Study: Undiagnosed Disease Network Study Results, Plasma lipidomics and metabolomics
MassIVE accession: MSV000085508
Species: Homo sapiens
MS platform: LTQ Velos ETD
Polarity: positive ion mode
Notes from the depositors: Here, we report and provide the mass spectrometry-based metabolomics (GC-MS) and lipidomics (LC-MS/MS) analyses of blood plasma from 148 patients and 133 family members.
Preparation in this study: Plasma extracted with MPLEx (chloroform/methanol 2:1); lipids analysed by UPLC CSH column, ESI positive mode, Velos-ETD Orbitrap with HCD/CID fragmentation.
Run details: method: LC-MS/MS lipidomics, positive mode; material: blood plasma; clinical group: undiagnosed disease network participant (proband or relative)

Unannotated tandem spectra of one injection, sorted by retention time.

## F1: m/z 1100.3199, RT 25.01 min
381.3160:23 614.5347:22 659.6826:22 781.7176:30 842.7056:29 886.7460:26 912.0363:21 926.0600:29 931.4838:21 955.2220:25 964.2592:20 970.0358:26 971.0318:32 995.8621:21 1009.0858:27 1011.9743:37 1015.7578:43 1030.9984:20 1040.0566:40 1040.8773:41 1042.5228:50 1051.3654:63 1064.1350:59 1068.8782:26 1074.8964:98 1077.6980:22 1081.7894:97 1082.9006:100

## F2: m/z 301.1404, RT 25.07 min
123.0692:11 135.0564:14 141.0639:7 155.1568:14 159.0290:3 165.0314:5 171.0356:3 175.0295:4 176.9953:4 184.9574:29 193.2209:12 197.0823:28 199.0684:8 201.0750:6 213.0566:16 227.2510:3 228.0458:3 229.0519:3 240.2139:78 241.2751:22 245.1600:28 255.0954:44 260.0184:5 265.2304:10 266.1659:10 273.0436:11 281.7313:8 283.2209:100

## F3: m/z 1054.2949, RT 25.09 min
147.0653:19 149.0448:69 167.0549:10 176.8444:4 207.0321:17 221.0844:87 225.0430:55 239.0950:30 266.9987:23 281.0512:95 285.0098:39 295.1042:5 299.0614:69 324.9863:4 326.9667:17 341.0174:68 344.9754:17 355.0703:100 359.0286:53 383.4116:3 400.9848:24 415.0367:39 418.9983:8 429.0889:17 460.9569:5 475.0018:7 489.0547:4 920.2928:3

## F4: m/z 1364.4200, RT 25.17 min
344.9457:15 572.6887:22 752.5544:36 839.6259:82 939.9474:22 954.5938:23 1043.8535:24 1076.6481:17 1085.6144:36 1091.1044:14 1106.2065:22 1122.1117:14 1130.2494:26 1147.8856:19 1207.9761:21 1216.0410:16 1231.5510:21 1233.8923:14 1262.5486:20 1301.6915:24 1304.1171:27 1316.1545:18 1317.7904:33 1327.9149:16 1333.9705:34 1345.8904:100 1346.8881:45 1362.8452:20

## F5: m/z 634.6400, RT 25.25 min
252.2685:9 253.2722:12 254.2758:3 264.2687:76 265.2720:100 266.2750:28 282.2793:16 283.2824:24 284.2854:7 368.3887:9 369.3922:3 616.6372:18 634.6442:6

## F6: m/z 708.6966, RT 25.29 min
267.0814:8 340.0887:15 341.1183:100 409.2759:15 411.2499:20 416.2511:8 435.2132:8 518.2559:7 533.3611:6 576.4293:7 580.4146:6 603.4641:10 618.2040:5 620.0366:6 632.6352:69 648.5010:23 649.3881:5 650.4973:80 651.4348:7 662.5401:7 663.3993:10 672.0771:5 672.8747:16 673.5219:24 678.5845:7 689.9094:12 690.5906:75 691.5319:88

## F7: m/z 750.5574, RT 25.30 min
102.1282:5 119.0863:3 146.9809:5 229.8935:3 264.2686:53 265.2718:6 282.2815:7 423.4400:5 432.3519:69 433.3546:100 434.3573:18 450.3618:9 451.3675:16 493.3750:11 542.1854:4 547.2568:4 641.5730:6 703.7974:3 717.5789:5

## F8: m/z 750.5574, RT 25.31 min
264.2144:10 361.3150:4 364.3029:7 390.2839:22 432.2621:64 433.2825:100 434.4092:21 469.4196:11 492.3121:4 614.6583:8 626.4897:16 632.6330:28 634.5942:5 663.5186:6 670.6457:10 671.5042:32 672.4183:11 689.6021:4 690.5037:7 692.4271:5 713.5789:4 714.5552:6 715.6321:15 717.4843:15 718.5893:9 731.6021:24 732.5036:45 733.6276:19

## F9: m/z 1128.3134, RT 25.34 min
147.0655:22 149.0448:74 207.0325:21 221.0844:100 222.0850:18 225.0429:70 226.0430:13 239.0952:28 266.9990:26 281.0513:80 282.0517:25 285.0099:45 286.0097:13 299.0618:60 300.0622:18 326.9663:13 341.0175:75 342.0182:38 344.9772:16 355.0701:83 356.0704:36 359.0287:55 360.0286:24 400.9844:25 401.9852:10 415.0367:22 416.0376:14 429.0891:14

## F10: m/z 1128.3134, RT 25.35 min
147.0657:17 149.0449:70 167.0555:7 207.0325:22 209.0116:7 221.0845:96 225.0430:63 239.0952:30 265.0203:5 266.9992:26 268.9792:3 281.0514:92 283.0305:5 285.0099:45 295.1038:4 299.0619:66 324.9869:8 326.9660:13 341.0179:87 344.9769:17 355.0703:100 359.0288:66 400.9846:28 415.0369:29 418.9935:8 429.0891:20 460.9504:4 475.0044:7

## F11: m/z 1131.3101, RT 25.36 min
147.0658:20 149.0449:89 207.0332:25 221.0845:100 222.0845:31 223.0813:24 225.0429:76 226.0442:18 239.0952:27 266.9993:26 281.0512:72 282.0515:39 283.0487:25 285.0096:40 286.0074:17 299.0613:52 300.0629:26 301.0607:19 341.0176:65 342.0181:39 343.0158:36 355.0702:73 356.0705:49 357.0673:37 359.0289:45 360.0291:35 361.0256:24 400.9843:22

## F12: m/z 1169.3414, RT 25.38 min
491.3919:24 590.7031:26 763.6209:12 830.9915:43 856.8359:21 861.5850:31 951.7937:8 1038.4675:27 1079.8925:48 1081.5710:31 1109.8102:24 1126.3951:28 1134.8339:100 1152.2657:62 1152.9243:19

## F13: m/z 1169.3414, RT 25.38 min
711.6377:8 767.6241:17 770.8961:8 786.9442:7 800.6135:7 838.0458:7 869.1884:7 1014.0521:8 1067.0527:5 1074.7506:25 1078.8423:6 1081.0181:21 1083.7161:20 1084.6954:9 1097.8094:31 1107.4269:16 1109.1525:23 1111.1526:10 1112.1230:8 1121.9678:16 1122.8995:21 1124.7979:13 1125.4946:5 1132.7177:23 1134.5298:15 1150.8529:100 1151.8295:43 1161.0637:9

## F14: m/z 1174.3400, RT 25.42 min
363.4003:53 415.0683:17 419.3794:23 745.5658:21 779.7307:12 907.9361:21 918.8161:20 940.0125:39 947.8715:13 984.3607:24 997.0460:15 1003.8735:33 1026.1436:14 1054.6094:13 1057.9542:30 1070.8597:19 1098.1582:20 1115.5474:17 1116.6199:33 1125.0730:14 1130.0411:16 1135.1367:17 1139.0579:27 1143.1337:36 1144.8597:41 1146.8148:33 1155.9017:88 1156.8121:100

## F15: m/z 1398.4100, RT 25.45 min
163.0596:7 207.0689:6 214.0567:4 223.0635:12 225.0447:6 232.9460:4 237.0793:100 238.0794:13 239.0776:10 249.1707:3 302.0502:3 313.0916:5 328.0345:3 362.0087:3 414.6525:4 425.0464:3 470.8961:4 494.3314:4 533.8834:3 582.4689:4 624.7377:3 648.9279:4 665.2286:4 745.3353:4 759.7537:3 920.9791:4 1035.8328:3

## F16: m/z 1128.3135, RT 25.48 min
147.0650:21 149.0447:83 167.0555:9 207.0318:15 221.0845:100 222.0850:18 225.0426:88 226.0447:13 239.0952:33 266.9981:25 281.0512:100 282.0509:30 285.0092:42 286.0101:13 299.0611:70 300.0615:24 326.9644:10 341.0180:77 342.0196:35 355.0703:93 356.0708:43 359.0289:54 360.0298:27 400.9825:24 401.9846:10 415.0374:18 416.0374:13 429.0921:18

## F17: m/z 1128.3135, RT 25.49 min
147.0657:20 149.0448:60 167.0549:7 207.0323:19 209.0113:6 221.0843:85 225.0429:63 239.0952:28 265.0229:4 266.9989:21 268.9783:4 281.0509:86 285.0097:41 299.0616:54 324.9868:8 326.9649:13 341.0174:75 344.9760:15 352.2025:3 355.0701:100 359.0286:56 400.9854:25 415.0363:24 418.9944:7 429.0873:18 465.5469:3 475.0023:5 1045.5260:3

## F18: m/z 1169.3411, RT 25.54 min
253.0807:7 431.2626:7 543.4247:12 614.9129:7 832.6470:8 836.7836:17 917.4623:7 925.9330:7 927.8582:7 962.0777:9 1008.0598:11 1008.7545:8 1047.2826:14 1049.9395:6 1056.6835:6 1060.7673:7 1068.1810:6 1083.0117:8 1085.2927:13 1110.1010:46 1111.7834:14 1113.8092:7 1114.6625:10 1128.7745:11 1134.3015:13 1151.9270:100 1152.8347:68 1153.5975:13

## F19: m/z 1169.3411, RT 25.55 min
579.3519:6 740.7081:7 834.5679:10 835.8177:8 849.4219:6 926.8979:6 968.8545:7 995.3928:6 1036.8490:10 1042.0294:10 1045.9481:8 1050.9392:17 1057.7991:7 1081.7804:18 1084.3534:14 1094.9452:9 1105.1501:7 1106.6915:10 1108.1364:7 1108.8723:40 1109.8712:16 1111.1432:8 1111.9958:10 1123.0579:16 1133.5087:19 1150.8237:100 1151.6754:80 1152.7705:11

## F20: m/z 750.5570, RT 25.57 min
390.1057:17 432.3056:86 451.3011:27 453.3922:44 477.2905:16 479.2492:34 491.3953:14 493.4480:12 505.3376:11 507.3077:20 519.4133:16 533.3913:12 535.4284:11 561.6591:15 575.4637:28 626.5072:34 634.6434:17 663.3723:25 665.3904:9 671.6182:10 687.4905:19 690.5266:29 692.3839:13 714.5414:16 715.5343:48 731.5440:24 732.5104:100 733.5450:41

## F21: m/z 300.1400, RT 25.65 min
70.0858:6 114.0682:7 140.0981:23 153.0941:11 181.8916:22 199.1972:24 205.0178:17 218.2338:10 223.2148:17 237.2874:17 239.9975:20 241.0211:3 242.1565:21 246.2057:6 258.1831:25 264.2189:15 265.2608:26 268.2049:36 273.0305:20 281.2534:24 282.0999:93 283.2735:100

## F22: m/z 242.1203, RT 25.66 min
81.0399:2 122.9851:5 125.1330:6 126.0155:5 127.9743:4 131.0983:3 142.1612:5 146.0914:4 159.1620:4 168.0097:3 169.0337:10 170.9225:2 181.9940:100 182.9893:17 184.1477:5 185.0364:8 196.1988:16 199.2282:14 200.1035:12 201.0876:4 206.1833:8 207.0689:8 211.2004:3 213.1513:4 214.1842:3 223.2374:5 224.1014:62 225.0581:24

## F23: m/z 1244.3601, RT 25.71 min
381.3654:6 403.4226:6 461.3198:7 734.6144:22 810.3961:9 881.8864:8 883.5846:17 942.8730:22 999.6437:13 1140.9934:3 1163.7266:28 1167.9657:12 1182.0933:14 1201.8887:7 1207.8097:6 1210.8424:17 1224.7814:3 1226.9039:100 1227.7737:42

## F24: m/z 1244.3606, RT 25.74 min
643.4973:11 895.8133:15 897.1810:33 907.9916:36 925.8815:33 953.7957:15 991.6519:22 1111.6056:30 1113.0298:18 1113.8624:11 1116.4565:14 1142.1663:10 1183.2445:16 1184.1519:30 1187.4684:24 1198.5624:4 1209.0387:19 1209.9125:14 1210.9167:15 1225.8126:100 1226.8925:94

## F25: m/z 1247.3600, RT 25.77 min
373.0532:31 555.3099:13 643.1504:17 726.9858:23 925.3613:15 944.8029:18 956.6182:19 963.0127:24 997.9302:31 1013.7897:29 1059.6066:9 1103.0894:8 1110.9550:23 1133.8654:51 1145.9830:25 1152.7737:46 1160.0599:15 1187.0546:13 1187.6837:13 1188.6014:26 1194.6705:35 1204.1654:24 1210.1426:60 1212.3394:61 1221.8621:18 1226.1925:17 1229.1223:100 1230.1022:38

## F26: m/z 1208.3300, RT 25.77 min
97.9953:75 112.0092:58 112.1406:61 134.8453:61 147.0676:59 149.0453:100 198.7899:68 221.0845:95 227.0397:89 266.2496:78 279.2452:52 285.0033:82 357.0696:75 366.7058:63 403.7497:58 633.1600:56 713.5062:61 861.8976:73 920.8156:68 958.8834:63 1122.0905:72 1137.9374:60 1193.2529:79

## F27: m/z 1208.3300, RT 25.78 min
268.7230:18 280.9447:32 281.8757:32 282.9664:30 284.0784:30 324.9384:17 326.9161:17 341.0198:18 341.9120:37 343.0078:58 354.9649:57 356.0548:56 356.9576:55 358.0612:56 358.9124:31 360.0413:26 429.0685:52 430.0865:43 430.9615:100 432.0423:43 432.9622:65 504.1478:24 505.0082:47 505.9738:24 507.0106:48 508.1086:23 1189.8436:38 1191.0209:46

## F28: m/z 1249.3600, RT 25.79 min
373.3262:12 678.3694:10 740.4161:13 830.5583:16 991.8859:11 1054.1326:15 1054.9421:10 1064.1073:15 1092.7756:15 1124.7653:9 1159.8468:9 1161.3815:10 1163.8552:10 1171.7052:11 1184.6134:14 1189.1190:23 1190.0513:9 1190.9120:47 1193.3024:14 1200.7054:17 1202.9948:9 1204.9889:9 1212.8633:19 1216.5376:13 1231.0349:100 1231.9589:97 1233.1509:14 1240.1427:14

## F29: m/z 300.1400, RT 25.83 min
83.0056:31 121.1633:40 123.0930:45 128.0672:29 133.0662:6 141.0292:15 142.1202:16 160.0229:30 168.0338:12 171.0426:8 180.1619:7 198.1662:28 200.1607:21 212.1738:41 228.1017:5 240.0756:100 241.2706:62 242.9423:25 245.0573:19 247.0993:14 264.1799:21 265.2760:79 279.6932:9 282.2270:89 283.1158:70 283.7953:4

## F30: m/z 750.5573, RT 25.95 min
390.1370:29 451.3501:22 463.4364:6 477.3612:25 479.3923:11 487.8293:8 491.3145:6 494.5015:16 507.4236:9 522.4261:29 549.3660:22 563.5115:9 577.4654:16 591.4529:15 626.5511:21 663.0341:6 664.5922:10 665.3973:11 676.5868:7 690.4210:14 691.2277:7 692.4323:6 704.5425:9 714.8187:8 715.4904:44 731.5848:26 732.6615:100 733.5172:34

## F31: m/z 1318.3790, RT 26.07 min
401.3445:12 443.2082:12 816.3245:19 939.7624:23 996.9301:23 1052.5575:39 1131.9890:80 1147.9091:20 1161.8304:23 1186.7927:27 1189.7839:54 1231.2930:34 1232.8168:43 1258.3550:15 1261.1605:100 1264.0042:10 1266.6534:64 1272.2201:23 1280.8948:27 1283.6371:27 1299.7885:33

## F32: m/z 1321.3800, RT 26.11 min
343.2042:27 462.2571:16 778.6263:16 847.3938:15 877.8857:29 1008.7745:30 1039.7032:16 1049.2919:15 1108.2869:19 1185.7587:22 1207.6538:25 1236.4084:14 1241.9656:19 1258.3046:12 1261.1123:27 1262.0583:14 1263.1927:30 1263.8857:13 1269.0649:16 1276.7258:24 1280.0546:24 1283.3522:25 1286.0583:22 1292.7297:24 1303.1193:100 1303.9811:41 1304.8381:21 1305.6200:15

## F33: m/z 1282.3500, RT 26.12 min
281.0716:48 282.9930:45 327.0271:33 340.9732:20 342.0436:25 343.0914:23 355.1559:71 356.1129:100 357.0846:72 358.1548:41 359.2059:29 417.0809:22 429.0884:62 430.1159:91 431.1647:27 432.0394:40 505.0610:20 506.2163:48 507.0060:33 1028.8417:24 1050.5122:18 1196.9780:18 1222.2891:18 1236.9211:25 1246.3113:30 1248.8567:32 1263.8623:46 1265.0040:45

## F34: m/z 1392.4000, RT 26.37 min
381.2039:29 638.5873:57 662.4579:20 930.0175:11 1007.6210:19 1175.9036:8 1260.4136:27 1271.2991:16 1291.2551:23 1303.3496:5 1329.4791:29 1330.6273:28 1332.0790:15 1332.7100:12 1334.1652:15 1346.3707:33 1347.7159:11 1372.3816:29 1373.1704:14 1374.2180:58 1375.1617:100 1377.0548:44

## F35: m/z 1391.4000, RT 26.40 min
936.8469:11 960.7556:12 1004.9729:17 1095.1497:12 1105.0576:18 1111.5660:17 1182.2101:13 1234.2440:10 1259.5576:9 1277.2074:12 1296.1082:34 1306.3909:11 1308.0532:12 1324.0529:18 1326.2275:20 1329.6511:13 1332.3942:28 1334.2916:19 1344.0365:18 1347.3615:10 1353.7915:12 1355.2340:10 1356.2257:19 1361.6145:23 1372.2780:10 1373.3228:18 1374.1208:100 1375.0560:9

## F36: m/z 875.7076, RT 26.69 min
573.5087:10 593.5349:5 595.4827:93 596.4733:8 597.4700:4 599.5305:6 621.5211:66 622.5009:6 875.7188:100

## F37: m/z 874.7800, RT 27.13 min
573.4568:9 574.4794:28 575.4821:42 576.4721:44 577.4669:41 599.5091:6 600.4995:18 601.4805:28 602.4985:28 603.4809:31 839.6935:9 856.8604:21 857.7028:100

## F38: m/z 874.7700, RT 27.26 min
573.5136:2 574.4876:7 575.5037:17 576.5151:31 577.5071:32 578.5024:7 579.4965:7 599.5593:7 600.5087:24 601.4941:31 602.5228:3 603.5865:5 839.7330:9 856.9390:7 857.7352:100

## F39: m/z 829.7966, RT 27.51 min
523.4067:40 569.8761:11 570.4891:100 812.6248:5

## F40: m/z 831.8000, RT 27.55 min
523.5148:13 524.4766:34 525.4606:34 549.4471:3 570.6338:26 571.5945:92 572.5410:100 575.4788:3 814.7908:9

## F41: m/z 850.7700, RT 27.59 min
549.5361:19 550.5242:59 551.5151:72 552.5181:53 553.5039:51 575.5483:21 576.5046:76 577.5076:100 578.5488:23 579.5272:24 603.5312:2 604.5504:14 605.5421:16 815.7922:2 833.6851:23

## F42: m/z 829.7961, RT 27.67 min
95.0853:7 109.1009:5 111.1169:2 121.1011:3 123.1169:3 135.1167:2 225.2213:10 254.2860:2 272.2966:8 299.2572:3 523.4720:46 570.5476:100

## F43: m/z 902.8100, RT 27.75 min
576.5046:4 577.4863:5 578.4722:6 579.4702:6 599.4651:4 600.5118:12 601.5075:31 602.5140:52 603.4809:61 604.4920:34 605.4767:34 606.5615:3 607.5043:3 627.4877:2 628.4989:8 629.4882:9 867.7105:11 884.8343:17 885.7321:100

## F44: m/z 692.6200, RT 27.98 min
233.1057:3 278.1582:3 313.3534:2 369.2803:38 370.3073:100 371.3294:64 628.7982:2 674.6588:12 675.6091:29

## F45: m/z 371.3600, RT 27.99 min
135.0078:36 135.9937:36 147.0084:28 148.0128:37 149.0224:34 161.0690:34 162.0469:56 176.1323:36 189.0718:29 190.0732:40 203.1128:28 204.1360:41 205.1341:30 216.1436:46 230.2356:31 234.1644:47 235.1506:28 243.1473:32 244.1562:100 245.2290:51 258.1609:51 259.1766:55 260.1859:64 261.1546:44 274.2167:44 275.1978:32 288.2032:55 289.2155:47

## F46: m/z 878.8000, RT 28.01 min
577.5066:32 578.5402:100 579.4983:98 603.5434:15 604.5734:51 605.5360:54 860.8680:3 861.7503:21

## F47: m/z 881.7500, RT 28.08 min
577.5353:14 578.5419:3 579.5751:4 580.5585:6 581.5374:4 597.5062:6 599.4966:100 600.4828:8 601.5166:4 603.5367:9 605.5635:2 606.5811:3 607.5673:2 625.5280:76 626.5773:6

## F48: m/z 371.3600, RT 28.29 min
135.0369:39 147.0750:30 148.0588:42 149.0171:39 161.0998:35 162.0910:53 163.0963:34 176.1118:36 189.1533:31 190.1173:40 203.1516:33 204.1592:40 205.1318:34 216.1854:38 230.2336:35 234.2044:39 243.2279:40 244.2279:100 245.2794:64 248.2390:31 258.2379:57 259.2845:57 260.2354:57 261.2773:36 274.2472:47 275.2509:38 288.2876:57 289.2806:43

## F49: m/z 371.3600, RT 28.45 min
135.0029:37 135.9894:44 146.9584:32 147.9997:40 161.0299:47 162.0286:61 163.0266:36 176.0705:33 190.0775:46 203.0921:28 204.0899:40 205.1049:35 216.1259:36 217.1273:36 230.1444:31 234.1841:55 235.1609:41 243.1479:38 244.1558:100 245.1539:60 258.1611:44 259.1562:55 260.1520:67 261.1742:43 274.1548:52 275.1909:37 288.1802:51 289.1702:62

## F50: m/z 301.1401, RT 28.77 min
107.0988:17 109.0363:24 127.1068:36 143.1535:20 149.1064:39 150.1466:8 154.9329:20 161.0984:16 168.1551:11 174.9393:7 189.1169:47 197.2075:23 205.1512:53 210.1191:9 213.0923:11 227.0426:21 229.0803:13 231.1562:30 240.1830:37 241.2737:64 245.1625:95 255.2261:46 257.1439:11 269.1263:17 272.2817:8 273.1005:10 283.1653:100 284.2913:19

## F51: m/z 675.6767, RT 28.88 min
143.0618:7 147.1159:14 148.1409:7 162.1359:10 175.1476:8 239.9357:10 305.2445:74 306.2488:100 307.2516:42 340.8538:8 350.8685:8 370.3537:30 371.3583:15 396.9684:7 465.5520:10 474.9888:9 519.8102:8 556.9758:8 653.4424:8
